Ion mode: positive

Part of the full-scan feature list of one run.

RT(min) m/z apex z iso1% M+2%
12.21 108.909 8.1e0 - - -
12.23 241.883 3.1e1 - - -
12.23 100.956 2.5e1 - - -
12.23 111.520 2.2e1 - - -
12.23 125.967 1.3e1 - - -
12.23 186.922 1.2e1 - - -
12.23 128.032 1.1e1 - - -
12.24 153.955 1.5e1 - - -
12.24 128.954 1.0e1 - - -
12.26 185.925 1.4e1 - - -
12.26 102.124 9.1e0 - - -
12.30 153.129 1.8e1 - - -
12.30 116.967 1.3e1 - - -
12.30 113.012 1.1e1 - - -
12.30 110.980 8.7e0 - - -
12.31 140.953 2.0e1 - - -
12.31 124.960 1.3e1 - - -
12.31 100.081 9.9e0 - - -
12.33 113.016 1.6e1 - - -
12.33 101.098 1.2e1 - - -
12.33 183.965 1.0e1 - - -
12.33 130.965 6.1e0 - - -
12.35 153.959 1.6e1 - - -
12.36 112.961 1.2e1 - - -
12.36 106.910 9.1e0 - - -
12.36 260.882 5.1e0 - - -
12.38 250.868 1.6e1 - - -
12.38 103.962 1.3e1 - - -
12.38 189.924 1.1e1 - - -
12.40 100.958 3.0e1 - - -
12.41 391.275 1.4e1 - - -
12.41 284.910 1.3e1 - - -
12.41 100.236 1.1e1 - - -
12.41 128.031 1.1e1 - - -
12.41 185.986 1.1e1 - - -
12.41 367.790 4.5e0 - - -
12.43 484.379 1.3e1 - - -
12.43 102.006 1.2e1 - - -
12.43 283.859 6.1e0 - - -
12.45 144.963 1.5e1 - - -
